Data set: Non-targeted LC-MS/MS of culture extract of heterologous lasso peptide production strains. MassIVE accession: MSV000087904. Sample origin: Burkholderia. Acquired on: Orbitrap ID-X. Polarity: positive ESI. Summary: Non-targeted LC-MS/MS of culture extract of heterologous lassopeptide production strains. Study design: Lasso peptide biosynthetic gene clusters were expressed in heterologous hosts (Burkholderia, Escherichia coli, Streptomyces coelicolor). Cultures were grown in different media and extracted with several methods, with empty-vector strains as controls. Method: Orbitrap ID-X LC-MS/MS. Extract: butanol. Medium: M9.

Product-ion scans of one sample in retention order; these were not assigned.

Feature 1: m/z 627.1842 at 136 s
m/z: 122.0711; 144.0477; 247.1015; 265.1127; 278.0031; 283.1236; 283.1593; 408.1555; 529.2086; 547.2303
Relative intensity: 210; 92; 257; 975; 38; 999; 52; 79; 51; 194

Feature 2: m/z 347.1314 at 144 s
m/z: 103.0387; 175.0863; 202.0972; 213.0730; 216.1129; 228.0769; 243.0837; 272.1022; 304.1289; 347.1307
Relative intensity: 126; 348; 392; 485; 532; 79; 884; 83; 870; 999

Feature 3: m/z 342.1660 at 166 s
m/z: 70.0654; 89.0599; 103.0393; 119.0611; 120.0810; 147.0556; 149.0719; 150.0559; 165.0672; 342.1700
Relative intensity: 40; 45; 73; 168; 37; 49; 88; 62; 999; 169

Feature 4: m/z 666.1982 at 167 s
m/z: 316.0505; 320.0453; 330.0297; 332.0454; 333.0529; 334.0609; 348.0400; 350.0554; 366.0507; 406.0833
Relative intensity: 457; 70; 999; 135; 582; 228; 202; 135; 57; 53

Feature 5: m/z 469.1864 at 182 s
m/z: 145.0077; 157.0077; 163.0183; 187.0182; 205.0288; 217.0657; 219.0810; 245.0603; 271.0760; 307.0972
Relative intensity: 999; 214; 150; 151; 281; 153; 161; 273; 107; 729

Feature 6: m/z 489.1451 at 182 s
m/z: 164.9665; 182.9771; 206.9772; 224.9878; 239.0401; 266.9987; 281.0508; 309.0458; 325.0406; 327.0563
Relative intensity: 174; 190; 65; 999; 264; 120; 193; 109; 162; 467

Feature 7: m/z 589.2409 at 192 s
m/z: 84.0803; 230.0922; 256.0715; 282.1239; 299.1506; 307.1187; 308.1036; 325.1299; 453.2256; 589.2411
Relative intensity: 59; 154; 42; 999; 345; 38; 39; 101; 61; 77

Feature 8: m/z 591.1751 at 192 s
m/z: 239.1865; 242.0807; 259.1076; 282.1272; 283.1299; 284.1323; 300.1561; 375.2049; 455.1560; 591.1782
Relative intensity: 999; 65; 728; 157; 169; 108; 79; 953; 121; 129

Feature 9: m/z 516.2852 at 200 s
m/z: 84.0811; 132.0849; 173.1292; 226.1204; 227.1049; 245.1701; 273.1657; 340.1301; 401.2259; 516.2883
Relative intensity: 272; 999; 49; 101; 102; 78; 100; 40; 163; 50

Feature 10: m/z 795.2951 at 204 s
m/z: 166.8176; 515.0944; 533.1021; 551.1092; 795.2923
Relative intensity: 102; 605; 999; 556; 150

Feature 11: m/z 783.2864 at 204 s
m/z: 89.1070; 129.1018; 217.2016; 265.1186; 341.0436; 353.2181; 413.0690; 515.2143; 765.2711; 783.2855
Relative intensity: 131; 344; 96; 148; 94; 999; 48; 43; 94; 160

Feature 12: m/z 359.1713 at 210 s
m/z: 70.0655; 127.0875; 146.0613; 155.0828; 159.0930; 188.0723; 205.0992; 302.1532
Relative intensity: 999; 653; 27; 142; 52; 96; 22; 32

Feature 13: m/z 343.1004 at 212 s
m/z: 70.0655; 84.0446; 120.0815; 127.0375; 211.0959; 213.0696; 239.0549; 343.1034
Relative intensity: 26; 19; 47; 114; 45; 95; 879; 999

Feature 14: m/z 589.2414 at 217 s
m/z: 84.0811; 136.0407; 230.0945; 256.0738; 282.1268; 299.1537; 307.1207; 308.1084; 325.1320; 589.2413
Relative intensity: 80; 51; 181; 53; 999; 419; 65; 46; 138; 73

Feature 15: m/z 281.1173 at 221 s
m/z: 81.0446; 122.0712; 123.0789; 124.0757; 281.1162
Relative intensity: 819; 999; 92; 315; 153

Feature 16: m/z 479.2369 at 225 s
m/z: 89.0593; 115.0361; 278.1364; 295.1412; 296.1498; 297.1569; 387.1889; 388.1971; 389.2042; 479.2357
Relative intensity: 34; 43; 111; 153; 43; 50; 561; 39; 34; 999

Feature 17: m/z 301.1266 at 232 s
m/z: 70.0651; 127.0364; 159.0916; 185.0718; 187.0867; 197.0785; 202.0974; 230.0926; 258.0870; 301.1264
Relative intensity: 31; 111; 70; 29; 266; 999; 109; 368; 108; 996

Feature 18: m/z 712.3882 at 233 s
m/z: 116.0723; 183.1523; 211.1478; 215.1428; 217.1222; 294.1869; 312.1980; 409.2536; 427.2634; 597.3356
Relative intensity: 169; 819; 505; 148; 683; 172; 956; 118; 999; 315

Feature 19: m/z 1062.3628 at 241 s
m/z: 336.0665; 392.0910; 422.1250; 426.0515; 454.0451; 455.0528; 505.2272; 528.1052; 540.1292; 558.1404
Relative intensity: 55; 93; 149; 210; 421; 55; 46; 61; 346; 999

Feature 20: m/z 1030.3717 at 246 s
m/z: 407.1380; 426.0513; 427.0557; 454.0472; 455.0501; 489.2336; 524.1343; 525.1379; 542.1453; 543.1494
Relative intensity: 211; 108; 103; 117; 113; 99; 71; 80; 703; 999

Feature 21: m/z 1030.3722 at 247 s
m/z: 407.1400; 408.1427; 427.0561; 454.0469; 455.0553; 489.2346; 526.1475; 542.1476; 543.1513; 544.1543
Relative intensity: 237; 130; 130; 126; 184; 110; 110; 677; 999; 792

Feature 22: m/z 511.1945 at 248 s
m/z: 72.0807; 84.0806; 137.0232; 239.1844; 259.1056; 265.1638; 353.2182; 375.2007; 395.1218; 423.1167
Relative intensity: 84; 33; 32; 833; 44; 27; 20; 999; 21; 35

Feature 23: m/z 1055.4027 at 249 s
m/z: 139.9982; 148.8758; 220.0978; 237.9032; 302.1346; 353.2180; 381.4325; 489.2362; 575.3712; 777.7218
Relative intensity: 73; 55; 134; 64; 75; 158; 82; 999; 82; 81

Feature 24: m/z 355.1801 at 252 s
m/z: 110.0719; 122.0721; 123.0799; 139.0989; 144.0818; 149.0834; 167.0942; 212.1302; 224.1304; 253.1143
Relative intensity: 354; 714; 135; 112; 999; 119; 153; 225; 188; 104

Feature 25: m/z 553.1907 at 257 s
m/z: 84.0807; 87.9948; 210.1215; 238.1538; 269.2923; 379.8109; 399.1651; 417.1765; 553.1952
Relative intensity: 101; 49; 123; 108; 53; 64; 57; 999; 166

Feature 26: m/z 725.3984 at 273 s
m/z: 110.0729; 183.1522; 211.1478; 214.1013; 232.1121; 259.1236; 270.0930; 287.1198; 372.2104; 400.2061
Relative intensity: 161; 260; 232; 252; 179; 460; 182; 155; 645; 999

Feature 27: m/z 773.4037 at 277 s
m/z: 203.1570; 204.1402; 221.1658; 247.1796; 249.1613; 277.1572; 334.2110; 390.1697; 465.2368; 741.3843
Relative intensity: 93; 239; 126; 138; 95; 225; 131; 106; 92; 999

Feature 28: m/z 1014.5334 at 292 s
m/z: 213.1251; 278.1528; 395.2333; 542.2734; 655.3549; 689.3441; 738.4238; 774.4329; 802.4243; 1014.5410
Relative intensity: 380; 139; 249; 228; 147; 134; 195; 165; 726; 999

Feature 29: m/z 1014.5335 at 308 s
m/z: 183.1488; 213.1238; 296.1635; 395.2306; 478.2655; 655.3455; 738.4177; 774.4230; 802.4200; 1014.5361
Relative intensity: 187; 373; 167; 211; 158; 165; 154; 161; 812; 999

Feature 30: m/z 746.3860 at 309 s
m/z: 95.0865; 393.1987; 405.2169; 502.2746; 535.2705; 536.2591; 603.3386; 605.5495; 649.3450; 686.3519
Relative intensity: 100; 164; 118; 309; 111; 416; 999; 562; 691; 97

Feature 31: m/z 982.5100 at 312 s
m/z: 208.1324; 268.1538; 298.1797; 316.1920; 334.2078; 376.2124; 631.3033; 922.4864; 964.5045; 982.5060
Relative intensity: 165; 163; 114; 109; 92; 257; 647; 179; 95; 999

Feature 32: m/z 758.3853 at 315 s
m/z: 348.1899; 465.1765; 502.2653; 532.2551; 578.2614; 615.3291; 661.3351; 675.3134; 758.3872
Relative intensity: 21; 72; 36; 141; 157; 72; 52; 999; 991

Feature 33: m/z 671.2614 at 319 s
m/z: 267.0663; 321.1133; 328.0504; 395.0936; 402.1484; 423.1108; 480.1808; 536.1926; 538.2100; 582.2010
Relative intensity: 126; 107; 127; 156; 93; 122; 280; 109; 109; 999

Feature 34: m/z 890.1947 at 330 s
m/z: 291.0430; 309.0537; 325.9507; 342.9773; 408.0411; 426.0510; 472.0554
Relative intensity: 149; 21; 127; 43; 28; 321; 999

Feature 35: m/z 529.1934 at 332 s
m/z: 84.0807; 167.0338; 178.1340; 182.0453; 240.7289; 247.1077; 249.0883; 318.1448; 319.2127; 363.1673
Relative intensity: 999; 110; 175; 95; 64; 81; 197; 118; 118; 170

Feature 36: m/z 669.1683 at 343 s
m/z: 84.0808; 405.0585; 426.9967; 452.9761; 541.0760; 553.0746; 559.0886; 581.0741; 599.0826; 669.1700
Relative intensity: 189; 115; 110; 150; 999; 539; 172; 170; 117; 500

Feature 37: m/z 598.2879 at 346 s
m/z: 130.0665; 183.1504; 211.1461; 227.1201; 255.0685; 255.1152; 283.1108; 316.1899; 380.1651; 494.2762
Relative intensity: 31; 48; 26; 253; 20; 999; 651; 21; 240; 31

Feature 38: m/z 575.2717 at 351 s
m/z: 84.0808; 89.1072; 217.2033; 220.0961; 353.2199; 353.2639; 537.6227
Relative intensity: 171; 49; 270; 60; 999; 64; 36

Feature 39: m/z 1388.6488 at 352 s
m/z: 136.0755; 169.0979; 210.1494; 249.1612; 293.1877; 311.1978; 424.2826; 587.3471; 670.3817; 742.2724
Relative intensity: 134; 149; 382; 153; 227; 999; 569; 364; 325; 114

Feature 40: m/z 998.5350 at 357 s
m/z: 155.0810; 183.1486; 247.1439; 252.1333; 275.1389; 337.2226; 365.2177; 480.2810; 883.4666; 998.5289
Relative intensity: 224; 415; 304; 117; 181; 702; 755; 999; 161; 157

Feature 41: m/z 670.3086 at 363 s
m/z: 84.0804; 125.0832; 184.0963; 206.0811; 223.1076; 235.1075; 306.1819; 351.2023; 398.1345; 487.2182
Relative intensity: 176; 92; 83; 96; 91; 78; 67; 261; 63; 999

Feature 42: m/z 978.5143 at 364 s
m/z: 136.0753; 169.0968; 210.1485; 249.1592; 277.1550; 293.1862; 311.1965; 424.2808; 587.3433; 670.3793
Relative intensity: 104; 100; 347; 131; 97; 273; 999; 539; 336; 155

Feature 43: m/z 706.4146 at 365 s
m/z: 86.0976; 95.0869; 143.1203; 173.1311; 240.1386; 410.2475; 428.2590; 523.3336; 564.5181; 565.5203
Relative intensity: 784; 127; 118; 123; 160; 120; 146; 124; 119; 999

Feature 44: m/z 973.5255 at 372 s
m/z: 210.1493; 249.1611; 293.1877; 311.1977; 387.1893; 394.2367; 424.2828; 507.3190; 569.3289; 670.3848
Relative intensity: 405; 140; 394; 999; 140; 138; 418; 180; 131; 369

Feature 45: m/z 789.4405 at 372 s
m/z: 86.0597; 136.0753; 169.0966; 210.1488; 249.1595; 277.1548; 293.1864; 311.1967; 424.2815; 587.3438
Relative intensity: 135; 185; 126; 452; 173; 112; 202; 999; 410; 112

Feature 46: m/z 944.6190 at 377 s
m/z: 183.1500; 211.1452; 308.1985; 407.2680; 408.2711; 520.3533; 521.3544; 633.4369; 634.4396; 830.5605
Relative intensity: 316; 439; 508; 658; 582; 599; 833; 399; 999; 406

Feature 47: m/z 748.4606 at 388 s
m/z: 86.0976; 116.0724; 169.1364; 197.1319; 296.2028; 312.1981; 324.1980; 409.2897; 437.2848; 607.5425
Relative intensity: 437; 121; 999; 403; 86; 256; 243; 132; 341; 247

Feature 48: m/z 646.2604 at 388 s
m/z: 140.0683; 304.1526; 336.2187; 358.1998; 372.1716; 402.1805; 418.2220; 448.2299; 508.1907; 646.2625
Relative intensity: 643; 125; 102; 348; 160; 108; 999; 102; 202; 124

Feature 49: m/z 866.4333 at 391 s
m/z: 176.0376; 241.0822; 277.0855; 305.0808; 372.1594; 390.1702; 400.1548; 418.1652; 531.2483; 644.3321
Relative intensity: 244; 208; 130; 959; 72; 242; 64; 999; 672; 114

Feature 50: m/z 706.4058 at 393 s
m/z: 86.0611; 136.0776; 169.1001; 210.1524; 249.1648; 293.1922; 311.2026; 424.2898; 564.5183; 565.5201
Relative intensity: 208; 118; 135; 368; 107; 137; 999; 333; 119; 835

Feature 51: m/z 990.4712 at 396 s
m/z: 129.1021; 175.0761; 217.2030; 268.1549; 353.2193; 396.2553; 560.2316; 912.4435; 972.4630; 990.4728
Relative intensity: 182; 151; 230; 218; 999; 179; 457; 348; 561; 475

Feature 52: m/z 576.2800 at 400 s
m/z: 98.0605; 154.0874; 183.0278; 274.1453; 334.1685; 338.2120; 340.1940; 446.2177; 516.2599; 576.2723
Relative intensity: 82; 36; 73; 27; 44; 163; 30; 80; 748; 999

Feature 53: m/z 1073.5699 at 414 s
m/z: 470.2461; 486.2445; 487.2485; 488.2532; 489.2584; 546.2657; 547.2698; 548.2755; 549.2798; 550.2833
Relative intensity: 121; 173; 248; 322; 229; 298; 677; 999; 900; 474

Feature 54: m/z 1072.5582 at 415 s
m/z: 469.2384; 470.2462; 486.2457; 487.2490; 488.2538; 489.2576; 546.2671; 547.2706; 548.2761; 549.2799
Relative intensity: 117; 133; 220; 336; 340; 149; 443; 852; 999; 657

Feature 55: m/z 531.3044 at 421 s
m/z: 98.0601; 103.8478; 290.1759; 330.1691; 334.2398; 401.2413; 423.2318; 453.2719; 471.2823; 531.3011
Relative intensity: 37; 24; 36; 43; 29; 179; 31; 172; 999; 738

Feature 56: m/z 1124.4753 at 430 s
m/z: 318.2098; 373.1382; 455.1808; 499.1705; 500.1772; 529.1815; 530.1891; 559.1924; 560.1999; 589.2059
Relative intensity: 281; 245; 252; 999; 410; 444; 458; 332; 315; 294

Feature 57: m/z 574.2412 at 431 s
m/z: 98.0594; 202.1184; 206.0776; 246.1451; 275.0879; 334.1603; 356.1521; 416.1751; 514.2226; 574.2394
Relative intensity: 79; 88; 287; 283; 130; 221; 57; 74; 184; 999

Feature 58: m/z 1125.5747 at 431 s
m/z: 245.9418; 339.7389; 354.2036; 460.2327; 498.2451; 530.2733; 558.2678; 590.2966; 1010.2574; 1024.1792
Relative intensity: 54; 49; 69; 238; 104; 335; 392; 999; 54; 62

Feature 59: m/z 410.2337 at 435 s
m/z: 98.0601; 105.0698; 110.0964; 119.0857; 123.0442; 136.0760; 154.0864; 157.1014; 180.1386; 410.2349
Relative intensity: 999; 218; 326; 255; 271; 397; 781; 234; 263; 744

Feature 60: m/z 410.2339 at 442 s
m/z: 81.0333; 98.0599; 110.0963; 136.0757; 154.0863; 175.0757; 180.1384; 201.0912; 208.1335; 410.2350
Relative intensity: 222; 906; 361; 626; 999; 530; 309; 207; 248; 727

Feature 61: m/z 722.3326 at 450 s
m/z: 98.0613; 154.0885; 177.0938; 208.1367; 382.2451; 394.2457; 412.2563; 413.2634; 644.3117; 662.3225
Relative intensity: 248; 214; 118; 150; 120; 177; 644; 112; 140; 999

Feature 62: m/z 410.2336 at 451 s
m/z: 98.0598; 109.0646; 110.0963; 126.0914; 136.0757; 154.0863; 175.0756; 180.1385; 208.1336; 410.2354
Relative intensity: 585; 253; 356; 193; 633; 999; 717; 241; 293; 583

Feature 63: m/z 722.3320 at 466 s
m/z: 98.0614; 154.0888; 177.0940; 208.1371; 382.2454; 394.2458; 412.2570; 413.2654; 644.3127; 662.3237
Relative intensity: 213; 136; 85; 142; 99; 140; 322; 145; 110; 999

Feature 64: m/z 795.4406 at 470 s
m/z: 98.0596; 286.1426; 320.2220; 334.2016; 342.2040; 356.1832; 402.1636; 402.2257; 402.2869; 416.2049
Relative intensity: 28; 60; 111; 57; 222; 77; 20; 999; 26; 410

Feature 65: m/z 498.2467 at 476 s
m/z: 98.0607; 145.1023; 340.1920; 342.2090; 354.2467; 376.2295; 400.2146; 436.2514; 438.2302; 498.2516
Relative intensity: 270; 174; 613; 180; 185; 620; 217; 130; 519; 999

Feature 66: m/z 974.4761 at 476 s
m/z: 128.1064; 154.0857; 235.1076; 268.1539; 351.2032; 398.1357; 410.2327; 428.2432; 486.2103; 487.2177
Relative intensity: 136; 221; 127; 350; 150; 138; 770; 267; 223; 999

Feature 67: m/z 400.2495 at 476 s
m/z: 98.0599; 110.0964; 119.0855; 128.1070; 145.1013; 154.0863; 157.1014; 180.1387; 208.1337; 400.2507
Relative intensity: 999; 298; 279; 265; 448; 458; 253; 275; 332; 689

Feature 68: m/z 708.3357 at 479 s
m/z: 91.0547; 93.0713; 121.0667; 147.0825; 165.0937; 209.1212; 307.0954; 483.2051; 567.5085; 691.3147
Relative intensity: 54; 125; 999; 62; 237; 179; 56; 56; 79; 88

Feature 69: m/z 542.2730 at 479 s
m/z: 98.0607; 154.0877; 208.1354; 340.1920; 412.2148; 450.2304; 452.2477; 464.2472; 482.2568; 542.2784
Relative intensity: 76; 44; 101; 54; 193; 71; 45; 44; 999; 674

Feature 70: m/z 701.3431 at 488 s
m/z: 222.0956; 320.2285; 340.1947; 342.2105; 370.2065; 545.2886; 563.2983; 571.2894; 623.3220; 641.3320
Relative intensity: 40; 35; 78; 311; 105; 90; 34; 43; 49; 999

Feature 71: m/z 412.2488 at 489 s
m/z: 81.0333; 98.0599; 110.0964; 128.1068; 136.0757; 137.0598; 154.0863; 157.1014; 203.1075; 412.2510
Relative intensity: 185; 999; 254; 192; 385; 339; 944; 209; 193; 716

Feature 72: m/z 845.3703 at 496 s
m/z: 319.1547; 323.0892; 331.8981; 363.1804; 363.8192; 381.1933; 425.2195; 443.1490; 487.1757; 845.3783
Relative intensity: 354; 99; 84; 470; 96; 639; 831; 234; 294; 999

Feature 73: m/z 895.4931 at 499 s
m/z: 226.1195; 227.1031; 295.1666; 314.1874; 342.1826; 392.2204; 511.2912; 539.2880; 583.3259; 652.3740
Relative intensity: 227; 251; 999; 372; 206; 547; 340; 890; 359; 322

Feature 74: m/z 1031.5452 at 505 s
m/z: 340.1887; 394.2361; 400.2093; 412.2107; 438.2624; 452.2411; 454.2565; 482.2509; 512.2617; 542.2722
Relative intensity: 36; 56; 29; 73; 44; 119; 38; 242; 340; 999

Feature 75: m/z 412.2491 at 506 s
m/z: 95.0491; 98.0601; 109.0285; 109.0649; 110.0965; 128.1071; 133.1014; 154.0866; 203.1072; 412.2506
Relative intensity: 196; 999; 455; 561; 346; 220; 193; 245; 217; 670

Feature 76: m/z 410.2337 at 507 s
m/z: 81.0333; 98.0599; 110.0963; 123.0440; 136.0757; 145.1013; 154.0864; 180.1386; 208.1338; 410.2359
Relative intensity: 249; 999; 323; 302; 551; 255; 912; 349; 247; 835

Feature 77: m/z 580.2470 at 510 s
m/z: 338.2092; 339.2125; 398.2313; 399.2343; 419.1974; 421.2554; 439.2654; 451.1876; 479.2176; 521.2283
Relative intensity: 359; 881; 241; 999; 541; 347; 342; 571; 246; 699

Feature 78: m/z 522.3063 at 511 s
m/z: 98.0601; 128.1071; 154.0864; 268.1548; 318.2068; 322.1402; 412.2489; 430.2573; 448.2448; 462.2848
Relative intensity: 999; 220; 605; 228; 352; 268; 372; 270; 761; 737

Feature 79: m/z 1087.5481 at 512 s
m/z: 452.2408; 482.2514; 484.2667; 488.2177; 506.2278; 542.2726; 544.2883; 548.2390; 566.2496; 568.2499
Relative intensity: 98; 80; 324; 124; 98; 183; 999; 246; 629; 79

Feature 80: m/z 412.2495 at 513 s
m/z: 74.0600; 98.0600; 109.0284; 109.0648; 110.0965; 128.1070; 154.0865; 173.0965; 297.1873; 412.2506
Relative intensity: 401; 999; 263; 501; 492; 698; 369; 257; 199; 572

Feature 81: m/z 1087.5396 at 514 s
m/z: 340.1884; 482.2507; 483.2539; 484.2620; 542.2716; 543.2748; 544.2812; 548.2383; 566.2499; 568.2478
Relative intensity: 91; 266; 66; 57; 999; 251; 307; 69; 142; 180

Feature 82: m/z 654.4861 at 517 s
m/z: 97.0046; 98.0599; 109.0049; 126.0315; 159.1168; 239.7450; 594.2735; 618.4677; 636.4783; 646.8718
Relative intensity: 22; 28; 96; 999; 21; 21; 66; 531; 421; 21

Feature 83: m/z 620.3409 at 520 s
m/z: 324.1933; 340.1894; 354.2051; 412.2115; 414.2275; 473.2385; 486.2477; 546.2702; 560.3226; 620.3427
Relative intensity: 83; 124; 558; 211; 753; 126; 600; 446; 688; 999

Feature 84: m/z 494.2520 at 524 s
m/z: 98.0607; 154.0872; 185.0968; 203.1075; 364.1923; 412.2537; 434.2352; 494.2562
Relative intensity: 154; 67; 44; 42; 114; 155; 999; 635

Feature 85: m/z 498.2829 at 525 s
m/z: 98.0607; 146.0586; 318.2094; 340.1920; 342.2076; 400.2141; 416.2852; 420.2563; 438.2667; 498.2878
Relative intensity: 164; 78; 123; 999; 150; 252; 105; 97; 728; 939

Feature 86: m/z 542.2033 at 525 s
m/z: 98.0596; 189.0886; 273.0400; 304.1909; 328.1889; 412.2101; 438.2617; 480.2714; 482.2517; 498.2819
Relative intensity: 151; 80; 101; 122; 74; 999; 127; 77; 968; 159

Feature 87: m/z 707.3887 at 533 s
m/z: 89.0608; 298.1470; 328.1584; 330.1744; 340.1940; 342.2106; 564.5159; 566.5204; 629.3654; 647.3793
Relative intensity: 85; 64; 363; 83; 59; 316; 50; 162; 59; 999

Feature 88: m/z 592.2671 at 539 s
m/z: 98.0601; 316.2292; 338.2105; 412.2485; 416.1991; 420.2534; 438.2639; 448.1888; 518.2300; 592.2684
Relative intensity: 135; 119; 458; 615; 286; 146; 156; 324; 330; 999

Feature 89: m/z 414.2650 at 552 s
m/z: 95.0491; 98.0600; 105.0697; 110.0963; 119.0855; 145.1014; 154.0865; 159.1170; 180.1387; 414.2663
Relative intensity: 147; 999; 169; 159; 291; 243; 318; 184; 168; 621

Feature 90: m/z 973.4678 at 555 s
m/z: 396.1783; 424.1731; 434.2307; 484.1932; 518.2136; 578.2346; 835.4108; 895.4332; 955.4539; 973.4660
Relative intensity: 254; 350; 236; 495; 739; 329; 308; 506; 719; 999

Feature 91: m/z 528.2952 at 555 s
m/z: 98.0607; 154.0876; 208.1352; 366.2078; 414.2693; 436.2512; 446.2953; 468.2773; 496.2727; 528.2985
Relative intensity: 207; 48; 43; 47; 226; 999; 93; 789; 386; 739

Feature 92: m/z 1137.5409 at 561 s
m/z: 316.7713; 354.2054; 438.0718; 452.2395; 488.2173; 512.2645; 520.2425; 526.2750; 548.2374; 580.2643
Relative intensity: 39; 42; 34; 52; 254; 66; 115; 52; 426; 999

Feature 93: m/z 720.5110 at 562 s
m/z: 87.0454; 89.0611; 95.0868; 117.0930; 131.0720; 133.0883; 177.1155; 221.1421; 563.5173; 579.5322
Relative intensity: 122; 999; 39; 79; 33; 541; 129; 38; 66; 173

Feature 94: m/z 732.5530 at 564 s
m/z: 83.0867; 89.0609; 95.0868; 97.1026; 109.1027; 123.1187; 133.0881; 195.0061; 313.2792; 591.5458
Relative intensity: 60; 136; 133; 55; 88; 39; 78; 35; 32; 999

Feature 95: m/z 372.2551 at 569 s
m/z: 69.0695; 83.0851; 90.0546; 91.0581; 98.0596; 100.0390; 132.0651; 145.1008; 240.2687; 241.2720
Relative intensity: 49; 48; 436; 68; 57; 46; 34; 27; 324; 999

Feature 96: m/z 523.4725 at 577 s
m/z: 71.0859; 81.0703; 83.0860; 95.0860; 97.1017; 109.1018; 111.1175; 123.1177; 137.1335; 523.4772
Relative intensity: 302; 973; 414; 999; 294; 498; 186; 327; 139; 872

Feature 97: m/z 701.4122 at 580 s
m/z: 84.0819; 221.0962; 235.1121; 278.1442; 292.1603; 398.1427; 416.1536; 485.2121; 613.3355; 627.3514
Relative intensity: 803; 331; 492; 306; 294; 350; 231; 354; 816; 999

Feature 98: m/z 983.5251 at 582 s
m/z: 342.2040; 435.2419; 544.2698; 546.2853; 845.4744; 863.2872; 863.4847; 923.5055; 923.6949; 983.5275
Relative intensity: 32; 25; 102; 83; 93; 30; 999; 426; 25; 689

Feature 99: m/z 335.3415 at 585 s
m/z: 59.0682; 60.0716; 91.0538; 92.0572; 93.0606; 94.0638; 241.2716; 242.2749; 243.2784; 335.3411
Relative intensity: 281; 30; 725; 999; 375; 45; 108; 314; 201; 670

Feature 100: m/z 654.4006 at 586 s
m/z: 109.0045; 126.0311; 618.4644; 636.4745
Relative intensity: 80; 999; 529; 409

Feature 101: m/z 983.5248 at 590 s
m/z: 435.2392; 436.2467; 544.2684; 546.2838; 793.4370; 845.4742; 863.2881; 863.4840; 923.5046; 983.5259
Relative intensity: 30; 29; 77; 53; 29; 158; 41; 999; 453; 760

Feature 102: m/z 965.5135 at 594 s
m/z: 412.2493; 416.2200; 434.2307; 494.2513; 787.4650; 817.4771; 877.4967; 905.4920; 937.5179; 965.5137
Relative intensity: 22; 22; 551; 999; 41; 112; 59; 30; 79; 76

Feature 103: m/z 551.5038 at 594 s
m/z: 81.0703; 83.0860; 85.1016; 95.0860; 97.1017; 109.1019; 123.1177; 137.1333; 271.9855; 551.5092
Relative intensity: 789; 400; 186; 999; 344; 517; 282; 170; 189; 886

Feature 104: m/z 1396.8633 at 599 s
m/z: 325.2735; 326.2770; 466.2921; 467.2957
Relative intensity: 999; 444; 138; 67

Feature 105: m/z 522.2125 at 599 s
m/z: 213.9413; 215.9570; 228.9411; 241.9720; 253.9723; 269.9681; 271.9833; 321.0032; 325.2742; 461.1594
Relative intensity: 147; 499; 142; 55; 79; 73; 999; 101; 155; 120

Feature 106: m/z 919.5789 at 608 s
m/z: 313.2738; 324.7913; 325.2737; 448.2805; 454.2921; 466.2935; 518.6677; 519.2764
Relative intensity: 999; 25; 299; 67; 61; 110; 28; 27

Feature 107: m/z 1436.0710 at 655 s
m/z: 294.2799; 551.5026; 563.5029; 564.5070; 565.5116; 589.5173; 590.5215; 591.5330; 603.5330; 727.5028
Relative intensity: 51; 262; 999; 120; 40; 63; 83; 937; 260; 41

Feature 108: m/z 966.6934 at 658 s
m/z: 117.0917; 131.0711; 133.0868; 175.0978; 177.1135; 221.1402; 265.1673; 283.1780; 767.4704; 966.7020
Relative intensity: 51; 79; 999; 63; 280; 93; 49; 37; 258; 265

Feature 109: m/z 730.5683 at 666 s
m/z: 83.0866; 89.0609; 95.0868; 109.1028; 121.1030; 133.0879; 135.1189; 177.1151; 503.3157; 589.5305
Relative intensity: 59; 461; 169; 82; 66; 265; 76; 70; 135; 999

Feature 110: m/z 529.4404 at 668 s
m/z: 89.0593; 90.0627; 91.0637; 133.0855; 134.0889; 135.0903; 177.1119; 328.2047; 329.2068; 330.2095
Relative intensity: 999; 333; 180; 488; 295; 185; 59; 157; 360; 264

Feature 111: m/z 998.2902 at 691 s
m/z: 149.0453; 281.0521; 285.0112; 299.0629; 355.0710; 356.0717; 357.0697; 359.0293; 361.0278; 371.1024
Relative intensity: 249; 294; 439; 545; 999; 405; 453; 460; 254; 325

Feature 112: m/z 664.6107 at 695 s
m/z: 89.0593; 133.0854; 177.1119; 195.1222; 239.1486; 283.1755; 495.2663; 496.2698; 552.3330; 664.6046
Relative intensity: 999; 578; 122; 63; 69; 974; 60; 169; 86; 80

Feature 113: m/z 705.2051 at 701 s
m/z: 81.0715; 83.0872; 89.0615; 95.0874; 109.1034; 117.0937; 133.0888; 563.5186; 564.4126; 564.5215
Relative intensity: 105; 69; 139; 115; 62; 63; 75; 136; 51; 999

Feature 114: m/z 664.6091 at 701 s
m/z: 89.0592; 133.0854; 177.1118; 283.1755; 440.2072; 495.2675; 496.2698; 523.4722; 552.3339; 608.3972
Relative intensity: 999; 601; 127; 866; 160; 122; 328; 85; 170; 103

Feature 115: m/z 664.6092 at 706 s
m/z: 89.0591; 133.0853; 177.1118; 283.1753; 440.2066; 495.2666; 496.2700; 552.3334; 608.3950; 664.6043
Relative intensity: 975; 655; 127; 999; 133; 132; 293; 153; 108; 90

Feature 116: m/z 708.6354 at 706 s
m/z: 89.0609; 133.0880; 177.1152; 327.2075; 439.2122; 495.2751; 551.3398; 607.4037; 663.4670; 708.6440
Relative intensity: 999; 650; 117; 617; 271; 711; 426; 328; 246; 139

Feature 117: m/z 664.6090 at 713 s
m/z: 89.0593; 133.0854; 177.1118; 283.1752; 440.2069; 495.2656; 496.2686; 523.4707; 552.3306; 664.6068
Relative intensity: 999; 642; 144; 968; 88; 64; 175; 67; 101; 101

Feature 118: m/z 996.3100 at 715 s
m/z: 281.0515; 285.0099; 299.0616; 355.0697; 356.0706; 359.0282; 360.0284; 371.1012; 429.0890; 430.0894
Relative intensity: 190; 453; 390; 999; 541; 573; 299; 267; 225; 189
